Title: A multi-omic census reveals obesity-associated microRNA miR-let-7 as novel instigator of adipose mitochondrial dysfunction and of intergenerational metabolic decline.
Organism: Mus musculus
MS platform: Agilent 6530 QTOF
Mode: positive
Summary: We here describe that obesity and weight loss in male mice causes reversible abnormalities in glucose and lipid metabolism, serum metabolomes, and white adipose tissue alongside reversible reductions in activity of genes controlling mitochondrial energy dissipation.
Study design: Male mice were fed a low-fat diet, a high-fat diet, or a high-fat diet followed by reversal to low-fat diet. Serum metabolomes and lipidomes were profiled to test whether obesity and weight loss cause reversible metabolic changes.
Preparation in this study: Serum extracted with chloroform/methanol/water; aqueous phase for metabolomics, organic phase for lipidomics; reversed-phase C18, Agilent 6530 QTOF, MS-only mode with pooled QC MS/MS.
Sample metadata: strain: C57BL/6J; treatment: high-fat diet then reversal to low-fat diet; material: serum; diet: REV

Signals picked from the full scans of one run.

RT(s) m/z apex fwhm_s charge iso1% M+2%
147 236.940 8.5e2 14 - - -
148 184.985 1.2e3 27 - - -
148 186.971 8.8e2 3 - - -
148 197.997 7.9e2 7 - - -
148 259.127 3.0e3 3 - - -
148 241.155 2.6e3 4 - - -
148 96.961 9.6e2 17 - - -
148 183.988 9.2e2 12 - - -
148 98.077 1.4e3 3 - - -
148 60.046 8.0e2 5 - - -
149 194.984 7.9e2 3 - - -
149 315.999 3.2e3 3 - - -
149 181.986 7.1e2 5 - - -
149 138.967 7.9e2 6 - - -
149 224.126 7.4e2 2 - - -
149 104.106 6.9e2 10 - - -
150 131.072 1.1e3 3 - - -
150 146.076 7.8e2 3 - - -
150 257.967 1.0e3 7 - - -
150 154.969 1.5e3 12 - - -
150 131.068 8.8e2 4 - - -
150 469.100 8.2e2 3 - - -
151 389.132 8.7e2 3 - - -
151 91.505 7.0e2 5 - - -
151 258.095 4.0e3 4 - - -
151 144.065 3.0e3 4 - - -
151 209.039 1.8e3 3 - - -
151 110.011 1.6e3 88 - - -
151 130.967 1.2e3 21 - - -
151 103.039 2.8e3 4 - - -
151 419.313 9.0e2 7 - - -
152 147.067 3.9e3 2 - - -
152 218.995 1.5e3 3 - - -
152 249.027 1.1e3 3 - - -
152 290.155 8.3e2 4 - - -
152 367.149 7.7e2 4 - - -
152 87.044 1.6e3 2 - - -
152 45.034 1.8e3 4 - - -
153 235.048 2.7e3 4 - - -
153 95.027 1.4e3 2 - - -
153 205.019 9.0e2 2 - - -
153 103.011 8.7e2 2 - - -
153 59.060 6.8e2 9 - - -
153 133.087 2.9e3 3 - - -
153 107.069 8.4e2 3 - - -
154 223.989 1.1e3 24 - - -
154 123.057 7.9e2 7 - - -
154 178.122 1.3e3 12 - - -
155 174.957 1.1e3 22 - - -
155 116.071 9.7e2 5 - - -
155 169.047 1.4e3 3 - - -
155 183.985 8.6e2 3 - - -
156 230.099 1.1e3 2 - - -
156 147.074 9.3e2 9 - - -
156 257.966 9.1e2 5 - - -
156 249.143 1.9e3 5 - - -
156 180.992 1.1e3 2 - - -
156 171.996 7.2e2 1 - - -
156 145.047 1.8e3 72 - - -
156 182.097 8.2e2 2 - - -
156 129.072 8.2e2 2 - - -
156 140.962 7.5e2 4 - - -
157 224.132 7.5e2 4 - - -
157 207.985 1.2e3 6 - - -
158 136.050 1.6e3 3 - - -
158 231.076 8.2e2 2 - - -
158 203.053 7.8e2 6 - - -
158 140.068 2.5e3 5 - - -
158 156.042 1.6e3 5 - - -
158 194.116 1.1e3 5 - - -
158 146.071 8.6e2 3 - - -
158 159.969 8.4e2 8 - - -
158 142.053 7.9e2 3 - - -
158 102.129 7.7e2 4 - - -
159 209.092 1.8e3 3 - - -
159 154.967 1.3e3 6 - - -
159 183.988 9.7e2 3 - - -
159 128.069 7.9e2 17 - - -
159 262.165 7.7e2 1 - - -
159 193.930 7.7e2 3 - - -
159 159.001 1.4e3 7 - - -
159 180.988 8.9e2 3 - - -
159 194.118 1.2e3 7 - - -
159 186.972 6.7e2 6 - - -
160 149.987 7.8e2 3 - - -
160 140.963 7.5e2 4 - - -
160 201.007 8.5e2 5 - - -
160 119.086 6.8e2 2 - - -
161 174.952 7.3e2 2 - - -
161 119.089 6.9e2 10 - - -
161 84.081 3.6e3 5 - - -
161 327.189 2.2e3 5 1 30 -
161 184.985 1.2e3 23 - - -
161 180.991 8.0e2 6 - - -
161 43.055 3.7e3 4 - - -
161 42.034 2.5e3 5 - - -
161 61.065 2.0e3 4 - - -
161 291.161 8.3e2 5 - - -
162 90.008 8.7e2 2 - - -
162 290.161 3.4e3 6 1 18 -
